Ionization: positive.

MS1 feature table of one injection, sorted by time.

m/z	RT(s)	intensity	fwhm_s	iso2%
327.948	1185	3.6e5	44	-
213.983	1185	2.4e5	32	-
304.014	1188	4.0e5	167	-
286.906	1188	4.0e5	41	-
242.211	1188	3.0e5	41	-
203.971	1188	2.4e5	19	-
139.988	1188	2.4e5	91	-
243.002	1188	2.3e5	98	-
202.996	1188	2.3e5	69	-
241.002	1188	1.9e5	104	-
223.013	1188	1.7e5	19	-
228.986	1192	6.2e5	50	-
169.976	1192	4.3e5	233	-
230.982	1192	2.8e5	47	-
311.886	1192	2.4e5	47	-
200.033	1192	2.2e5	35	-
200.991	1192	1.9e5	38	-
184.985	1195	1.0e6	9	-
186.981	1195	5.9e5	44	-
225.987	1198	5.7e5	32	-
245.993	1198	5.5e5	32	-
232.967	1198	5.1e5	41	-
229.141	1198	4.9e5	50	-
273.167	1198	4.3e5	38	-
203.971	1198	2.5e5	28	-
255.159	1198	2.0e5	22	-
269.247	1198	1.6e5	32	-
173.030	1201	4.8e5	117	-
196.017	1201	3.9e5	35	-
226.012	1201	3.3e5	60	-
199.997	1201	3.0e5	57	-
181.978	1201	2.4e5	50	-
262.988	1204	7.2e5	47	-
200.996	1204	5.0e5	44	-
224.185	1204	4.2e5	38	-
224.012	1204	4.2e5	60	-
217.998	1204	3.3e5	60	-
235.980	1204	2.7e5	57	-
181.014	1204	2.6e5	47	-
118.470	1204	2.0e5	236	-
204.967	1207	8.5e5	82	-
307.267	1207	8.1e5	9	-
199.987	1207	7.7e5	117	-
223.988	1207	5.6e5	47	-
207.985	1207	4.7e5	25	-
232.980	1207	3.3e5	76	-
156.990	1207	2.0e5	69	-
191.978	1207	1.7e5	50	-
185.154	1207	1.7e5	32	-
154.990	1210	6.6e5	35	-
331.885	1210	6.5e5	91	-
430.126	1210	4.0e5	13	-
306.892	1210	3.7e5	136	-
202.078	1210	1.9e5	54	-
197.992	1210	1.8e5	22	-
346.332	1214	6.3e5	19	-
211.004	1214	4.4e5	35	-
141.958	1214	3.9e5	44	-
428.129	1214	3.7e5	16	-
346.032	1214	3.7e5	13	-
139.988	1214	3.4e5	35	-
350.987	1214	2.8e5	16	-
201.983	1214	2.3e5	35	-
278.968	1214	1.9e5	38	-
141.983	1214	1.4e5	28	-
303.884	1217	8.9e5	57	-
158.961	1217	4.6e5	47	-
186.981	1217	4.5e5	47	-
189.980	1217	3.9e5	38	-
187.959	1217	3.5e5	28	-
186.058	1217	2.7e5	173	-
237.941	1217	2.7e5	47	-
200.996	1217	2.7e5	13	-
419.087	1217	2.3e5	22	-
421.322	1217	2.1e5	32	-
278.965	1217	1.6e5	41	-
245.993	1220	7.3e5	22	-
172.977	1220	4.6e5	60	-
207.985	1220	3.9e5	19	-
200.991	1220	2.4e5	41	-
223.064	1223	3.6e5	54	-
325.937	1223	3.5e5	287	-
213.148	1223	3.0e5	25	-
213.983	1223	1.6e5	32	-
217.003	1226	6.8e5	91	-
199.975	1226	4.2e5	54	-
158.961	1226	4.0e5	16	-
259.016	1226	3.3e5	16	-
228.007	1226	2.7e5	117	-
382.869	1226	2.7e5	66	-
304.175	1226	2.4e5	66	-
201.983	1226	2.0e5	22	-
300.921	1226	1.8e5	25	-
209.660	1226	1.5e5	25	-
254.949	1229	1.0e6	28	-
184.986	1229	1.0e6	66	-
262.987	1229	8.1e5	25	-
319.050	1229	7.0e5	9	-
258.887	1229	3.6e5	76	-
217.998	1229	2.9e5	60	-
203.971	1229	2.9e5	47	-
311.886	1229	2.7e5	28	-
229.143	1233	4.9e5	25	-
199.975	1233	4.2e5	32	-
200.996	1233	3.7e5	16	-
232.967	1233	3.6e5	22	-
158.003	1233	3.2e5	85	-
321.894	1233	2.6e5	66	-
225.148	1233	2.4e5	25	-
356.352	1236	8.1e5	9	-
304.892	1236	5.8e5	22	-
234.943	1236	3.2e5	60	-
196.017	1236	2.8e5	16	-
466.249	1236	2.7e5	69	-
331.209	1236	2.7e5	72	-
184.485	1236	2.2e5	19	-
181.978	1236	1.8e5	22	-
228.007	1236	1.8e5	16	-
167.982	1236	1.5e5	25	-
244.227	1239	1.1e6	19	-
237.185	1239	9.7e5	16	-
214.090	1239	7.1e5	69	-
226.012	1239	4.0e5	38	-
195.993	1239	3.6e5	35	-
211.004	1239	3.4e5	13	-
249.970	1239	2.7e5	22	-
241.178	1239	2.7e5	16	-
170.469	1239	2.2e5	41	-
145.437	1242	7.9e5	19	-
273.167	1242	4.9e5	35	-
229.141	1242	4.9e5	41	-
207.159	1242	4.9e5	47	-
261.017	1242	2.8e5	239	-
191.179	1242	2.6e5	13	-
197.154	1242	1.7e5	22	-
154.990	1245	6.8e5	60	-
269.175	1245	3.6e5	44	-
264.933	1245	3.3e5	66	-
171.993	1245	2.4e5	47	-
218.183	1248	8.9e5	9	-
333.149	1248	7.0e5	13	-
360.132	1248	6.8e5	13	-
316.097	1248	6.5e5	16	-
358.131	1248	6.4e5	13	-
375.134	1248	5.9e5	13	-
225.032	1248	5.7e5	13	-
317.105	1248	5.2e5	16	-
412.085	1248	4.3e5	19	-
199.168	1248	2.8e5	25	-
239.158	1248	2.8e5	16	-
241.143	1248	2.7e5	13	-
225.032	1248	2.7e5	19	-
227.032	1248	2.6e5	16	-
200.996	1248	2.5e5	28	-
241.179	1248	2.1e5	22	-
232.967	1251	3.1e5	32	-
198.593	1251	2.4e5	16	-
293.175	1251	1.7e5	41	-
225.987	1255	4.7e5	16	-
217.003	1258	5.1e5	50	-
500.322	1258	5.0e5	142	-
187.960	1258	2.9e5	38	-
177.080	1258	2.0e5	19	-
249.970	1261	3.4e5	183	-
184.961	1261	2.9e5	107	-
196.017	1261	2.8e5	32	-
286.921	1261	2.2e5	16	-
262.987	1264	6.7e5	32	-
304.892	1264	5.9e5	44	-
284.911	1264	5.4e5	38	-
158.961	1264	4.9e5	54	-
199.975	1264	4.1e5	47	-
279.159	1264	4.1e5	60	-
189.980	1264	3.8e5	35	-
216.159	1264	3.3e5	35	-
259.016	1264	3.3e5	60	-
320.874	1264	2.9e5	88	-
284.331	1264	2.6e5	16	-
419.087	1264	2.3e5	60	-
197.993	1264	2.0e5	41	-
273.167	1267	6.4e5	22	-
186.981	1267	5.6e5	22	-
224.186	1267	5.1e5	76	-
195.993	1267	4.0e5	63	-
226.012	1267	3.9e5	22	-
332.893	1267	3.8e5	296	-
251.185	1267	3.7e5	76	-
199.996	1267	3.7e5	28	-
230.982	1267	3.0e5	170	-
213.148	1267	1.6e5	16	-
204.967	1270	7.4e5	19	-
245.993	1270	7.4e5	19	-
223.988	1270	5.5e5	47	-
224.012	1270	3.0e5	85	-
181.988	1270	3.0e5	57	-
239.225	1270	2.7e5	107	-
258.887	1270	2.6e5	91	-
141.983	1270	1.8e5	47	-
254.949	1273	1.2e6	44	-
184.985	1273	1.0e6	19	-
286.881	1273	4.5e5	25	-
172.977	1273	4.4e5	76	-
207.985	1273	4.4e5	57	-
200.996	1273	3.7e5	63	-
158.003	1273	3.6e5	41	-
232.967	1273	3.0e5	35	-
243.002	1273	2.9e5	101	-
171.993	1273	2.1e5	38	-
139.988	1273	2.0e5	54	-
257.136	1273	1.8e5	66	-
215.982	1273	1.5e5	19	-
214.004	1277	1.2e6	16	-
145.436	1277	5.2e5	25	-
224.186	1277	5.0e5	32	-
201.976	1277	5.0e5	19	-
196.017	1277	3.5e5	54	-
264.934	1277	3.1e5	32	-
203.971	1277	3.0e5	72	-
156.991	1277	2.0e5	38	-
231.116	1277	1.3e5	32	-
333.149	1280	8.7e5	19	-
375.134	1280	5.7e5	13	-
173.030	1280	3.9e5	22	-
227.200	1280	2.5e5	28	-
199.169	1283	1.1e6	13	-
366.150	1283	7.3e5	13	-
360.132	1283	6.4e5	19	-
316.097	1283	6.1e5	16	-
255.136	1283	5.3e5	32	-
235.132	1283	4.7e5	28	-
358.131	1283	4.3e5	16	-
108.590	1283	3.7e5	13	-
185.154	1283	2.5e5	91	-
241.216	1283	2.2e5	28	-
214.004	1286	1.0e6	44	-
228.986	1286	6.4e5	38	-
223.096	1286	5.0e5	22	-
217.998	1286	2.7e5	22	-
184.986	1289	8.9e5	16	-
254.949	1289	8.4e5	19	-
295.190	1289	6.8e5	19	-
288.253	1289	4.2e5	19	-
544.235	1292	9.1e5	13	-
187.958	1292	2.6e5	66	-
198.593	1292	2.0e5	16	-
232.191	1296	9.9e5	16	-
216.167	1296	9.1e5	9	-
244.191	1296	3.5e5	110	-
215.163	1296	2.8e5	38	-
297.111	1299	1.1e6	13	-
349.064	1299	7.6e5	13	-
217.003	1299	4.6e5	19	-
201.976	1299	3.5e5	60	-
237.185	1299	3.5e5	19	-
181.014	1299	2.5e5	72	-
180.990	1299	1.8e5	25	-
199.029	1302	1.2e6	19	-
239.161	1302	1.2e6	28	-
253.141	1302	9.5e5	13	-
219.174	1302	9.1e5	13	-
184.985	1302	7.1e5	28	-
189.980	1302	3.4e5	25	-
415.321	1305	1.2e6	16	-
291.253	1305	7.9e5	19	-
158.961	1305	5.6e5	32	-
223.096	1305	3.2e5	38	-
536.739	1308	8.5e5	13	-
245.993	1308	4.8e5	22	-
293.123	1308	3.5e5	22	-
237.938	1308	2.9e5	98	-
173.030	1308	2.8e5	22	-
199.996	1308	2.4e5	54	-
177.145	1311	1.3e6	13	-
382.316	1311	4.2e5	16	-
232.191	1311	2.9e5	57	-
271.964	1311	2.9e5	41	-
223.064	1311	2.2e5	38	-
145.438	1314	9.9e5	60	-
237.185	1314	8.4e5	13	-
262.988	1314	7.6e5	54	-
269.211	1314	2.1e5	38	-
217.998	1314	2.0e5	32	-
254.949	1318	8.2e5	35	-
154.990	1318	6.9e5	76	-
354.124	1318	5.1e5	16	-
313.097	1318	5.0e5	16	-
217.003	1318	4.6e5	13	-
309.126	1318	4.1e5	28	-
213.148	1318	2.0e5	28	-
235.014	1318	1.6e5	16	-
170.980	1318	1.4e5	47	-
282.910	1321	1.1e6	16	-
286.881	1321	4.4e5	63	-
225.987	1321	4.3e5	19	-
241.179	1321	3.5e5	54	-
195.993	1321	3.5e5	76	-
213.185	1321	3.3e5	85	-
257.136	1321	3.1e5	110	-
234.943	1321	3.1e5	47	-
311.126	1321	2.8e5	41	-
181.978	1321	2.4e5	63	-
171.993	1321	1.8e5	32	-
199.975	1324	4.4e5	38	-
181.014	1324	3.7e5	38	-
227.164	1324	2.4e5	66	-
209.154	1327	3.0e5	54	-
264.933	1327	2.7e5	54	-
415.321	1330	1.1e6	28	-
156.991	1330	2.9e5	101	-
197.154	1330	2.2e5	22	-
221.151	1330	2.0e5	47	-
199.169	1333	1.0e6	28	-
303.884	1333	7.8e5	38	-
223.096	1333	5.4e5	50	-
304.892	1333	4.9e5	98	-
349.179	1333	4.0e5	145	-
196.017	1333	3.8e5	38	-
200.996	1333	3.3e5	50	-
255.232	1333	2.7e5	104	-
227.200	1333	2.6e5	47	-
207.159	1336	5.5e5	66	-
245.993	1336	5.4e5	28	-
226.012	1336	4.3e5	57	-
207.985	1336	3.8e5	19	-
251.185	1336	3.6e5	123	-
189.980	1336	3.5e5	35	-
184.961	1336	2.6e5	44	-
239.201	1336	2.0e5	32	-
218.183	1336	1.7e5	28	-
213.149	1336	1.6e5	25	-
282.910	1340	1.1e6	28	-
225.987	1340	5.5e5	35	-
158.961	1340	4.6e5	32	-
173.030	1340	4.0e5	19	-
419.087	1340	3.2e5	79	-
241.180	1340	2.8e5	41	-
223.169	1340	2.7e5	79	-
255.195	1340	2.4e5	91	-
239.225	1343	4.4e5	44	-
259.016	1343	3.1e5	57	-
217.998	1343	2.8e5	69	-
275.970	1343	1.7e5	16	-
214.004	1346	1.0e6	148	-
223.988	1346	5.9e5	76	-
186.981	1346	5.3e5	44	-
199.975	1346	4.0e5	16	-
283.263	1346	2.7e5	164	-
199.996	1346	2.2e5	19	-
228.007	1346	2.1e5	132	-
239.162	1349	8.1e5	28	-
273.167	1349	7.0e5	88	-
207.017	1349	2.7e5	72	-
499.238	1349	2.7e5	13	-
181.988	1349	2.2e5	63	-
225.996	1349	2.1e5	28	-
234.206	1349	1.8e5	41	-
247.468	1349	1.6e5	35	-
286.881	1352	4.4e5	117	-
145.439	1352	4.0e5	22	-
211.004	1352	3.1e5	35	-
295.976	1352	2.7e5	136	-
255.644	1352	2.1e5	28	-
209.660	1352	1.9e5	60	-
217.003	1355	6.2e5	38	-
245.993	1355	5.7e5	32	-
272.222	1355	4.6e5	25	-
224.186	1355	4.6e5	32	-
158.003	1355	3.6e5	95	-
224.012	1355	2.9e5	167	-
244.191	1355	2.8e5	35	-
259.152	1355	2.1e5	32	-
215.164	1359	9.6e5	16	-
154.990	1359	6.1e5	41	-
201.976	1359	5.2e5	54	-
237.146	1359	4.6e5	19	-
277.177	1359	4.6e5	28	-
207.985	1359	4.0e5	76	-
173.030	1359	4.0e5	22	-
299.081	1359	3.8e5	57	-
259.016	1359	3.8e5	22	-
295.190	1359	3.5e5	13	-
209.154	1359	2.6e5	25	-
230.211	1359	2.5e5	60	-
183.010	1359	2.3e5	19	-
393.220	1359	2.0e5	28	-
156.990	1359	1.9e5	82	-
254.949	1362	9.4e5	44	-
213.185	1362	4.8e5	44	-
203.971	1362	3.3e5	47	-
245.078	1362	2.5e5	104	-
311.886	1362	2.3e5	69	-
257.247	1362	2.1e5	32	-
286.921	1362	2.0e5	22	-
332.120	1365	1.2e6	9	-
184.986	1365	9.8e5	32	-
223.064	1365	9.0e5	9	-
207.159	1365	5.5e5	72	-
189.980	1365	4.9e5	32	-
251.164	1365	4.3e5	25	-
185.153	1365	3.8e5	19	-
